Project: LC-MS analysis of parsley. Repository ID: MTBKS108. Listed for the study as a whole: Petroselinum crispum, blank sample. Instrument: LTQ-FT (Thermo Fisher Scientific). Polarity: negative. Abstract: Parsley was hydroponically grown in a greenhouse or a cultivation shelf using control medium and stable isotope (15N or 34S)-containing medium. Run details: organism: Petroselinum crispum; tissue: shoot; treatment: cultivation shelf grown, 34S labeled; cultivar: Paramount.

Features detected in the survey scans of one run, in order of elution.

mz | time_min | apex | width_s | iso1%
1279.3240 | 36.65 | 6.3e4 | 12 | 66
525.2191 | 36.65 | 6.3e4 | 15 | 25
1071.3220 | 36.65 | 3.5e4 | 18 | 66
839.2735 | 36.65 | 2.8e4 | 12 | 39
1147.3758 | 36.68 | 3.2e4 | 13 | 52
681.2398 | 36.68 | 3.0e4 | 14 | 29
1171.3385 | 36.68 | 2.7e4 | 12 | 46
1233.3185 | 36.71 | 6.7e4 | 10 | 52
857.1999 | 36.71 | 4.9e4 | 16 | 44
609.2037 | 36.71 | 3.6e4 | 26 | 36
541.2139 | 36.71 | 3.5e4 | 19 | 20
543.1933 | 36.71 | 2.9e4 | 16 | 25
851.2833 | 36.71 | 2.3e4 | 16 | 32
431.1560 | 36.74 | 7.7e4 | 29 | 25
785.2509 | 36.74 | 7.2e4 | 14 | 49
733.2555 | 36.74 | 4.7e4 | 26 | 37
563.1619 | 36.74 | 2.8e4 | 35 | 29
885.2668 | 36.78 | 1.1e5 | 21 | 46
893.3664 | 36.78 | 2.8e4 | 22 | 44
771.1991 | 36.81 | 3.4e4 | 18 | 38
351.1659 | 36.81 | 3.0e4 | 16 | -
571.2247 | 36.81 | 2.8e4 | 19 | 28
1025.3150 | 36.85 | 2.3e4 | 14 | 59
1187.3113 | 36.88 | 9.8e4 | 12 | 55
603.1929 | 36.88 | 9.7e4 | 22 | 24
379.1610 | 36.88 | 6.2e4 | 29 | 20
1125.3328 | 36.88 | 4.2e4 | 12 | 51
993.3829 | 36.88 | 2.3e4 | 18 | 52
497.2240 | 36.91 | 5.9e4 | 27 | -
579.2659 | 36.91 | 3.4e4 | 14 | -
1055.3636 | 36.91 | 2.8e4 | 14 | 63
1019.3048 | 36.91 | 2.4e4 | 14 | 69
399.0933 | 36.94 | 4.7e4 | 29 | 21
457.1926 | 36.97 | 7.7e4 | 15 | 19
529.1564 | 36.97 | 6.3e4 | 27 | -
1379.3568 | 36.97 | 2.6e4 | 12 | -
411.1872 | 36.97 | 2.3e4 | 16 | -
1139.2915 | 37.01 | 1.0e5 | 12 | 51
765.2821 | 37.01 | 3.8e4 | 18 | 35
779.2398 | 37.04 | 1.2e5 | 14 | 44
789.2823 | 37.08 | 3.9e4 | 14 | 39
487.1094 | 37.08 | 3.2e4 | 29 | -
461.2029 | 37.11 | 1.2e5 | 36 | 21
579.2297 | 37.11 | 4.4e4 | 20 | 27
873.3396 | 37.11 | 3.3e4 | 16 | 46
873.3033 | 37.11 | 2.9e4 | 14 | 43
253.0929 | 37.11 | 2.8e4 | 126 | -
696.1494 | 37.14 | 3.3e4 | 20 | -
523.2034 | 37.14 | 2.5e4 | 18 | -
755.1826 | 37.17 | 1.0e5 | 14 | 35
435.1873 | 37.17 | 4.9e4 | 24 | -
897.3977 | 37.17 | 3.2e4 | 18 | 36
577.2138 | 37.17 | 2.6e4 | 16 | 33
1097.3006 | 37.21 | 5.1e4 | 14 | 55
885.3606 | 37.21 | 4.0e4 | 16 | 38
519.1721 | 37.21 | 2.8e4 | 22 | 28
614.1598 | 37.21 | 2.6e4 | 8 | -
981.3832 | 37.24 | 2.4e4 | 15 | 54
552.7496 | 37.24 | 2.2e4 | 8 | -
817.3136 | 37.27 | 1.1e5 | 19 | 44
464.1411 | 37.27 | 9.1e4 | 19 | 17
909.3621 | 37.27 | 5.5e4 | 17 | 49
757.2565 | 37.27 | 4.8e4 | 17 | 39
437.1220 | 37.27 | 4.6e4 | 17 | 23
835.3245 | 37.27 | 3.7e4 | 17 | 38
690.9359 | 37.27 | 2.7e4 | 15 | -
614.1692 | 37.27 | 2.7e4 | 17 | -
856.2098 | 37.27 | 2.3e4 | 15 | 67
747.2353 | 37.31 | 1.1e5 | 20 | 43
535.1669 | 37.31 | 8.6e4 | 20 | 32
907.3455 | 37.31 | 4.0e4 | 19 | 46
269.1031 | 37.31 | 3.8e4 | 17 | -
804.2391 | 37.31 | 3.7e4 | 15 | 52
531.1123 | 37.31 | 2.9e4 | 20 | -
907.3093 | 37.31 | 2.4e4 | 13 | 52
674.4883 | 37.31 | 2.3e4 | 28 | -
725.2146 | 37.35 | 5.1e4 | 17 | 26
899.3773 | 37.35 | 4.9e4 | 13 | -
967.4036 | 37.35 | 4.8e4 | 11 | 52
613.2349 | 37.35 | 2.9e4 | 23 | -
679.2093 | 37.35 | 2.9e4 | 15 | -
721.2917 | 37.35 | 2.2e4 | 13 | 33
447.1590 | 37.35 | 2.2e4 | 19 | -
737.2873 | 37.38 | 9.0e4 | 14 | 34
519.2449 | 37.38 | 8.5e4 | 18 | 32
883.3440 | 37.38 | 2.4e4 | 22 | 68
845.3454 | 37.42 | 1.1e5 | 10 | 46
861.3035 | 37.42 | 9.8e4 | 14 | 39
758.2495 | 37.42 | 6.6e4 | 14 | 42
427.1821 | 37.42 | 5.2e4 | 16 | 17
689.1919 | 37.42 | 4.0e4 | 17 | 26
661.2925 | 37.42 | 3.6e4 | 19 | 26
377.1818 | 37.42 | 2.4e4 | 20 | -
911.3047 | 37.42 | 2.4e4 | 10 | -
787.3030 | 37.45 | 6.9e4 | 14 | 36
433.2081 | 37.45 | 5.2e4 | 30 | 23
509.1514 | 37.48 | 6.6e4 | 23 | 20
517.1565 | 37.48 | 3.4e4 | 49 | -
801.2462 | 37.51 | 4.1e4 | 13 | 37
423.1609 | 37.51 | 3.9e4 | 19 | -
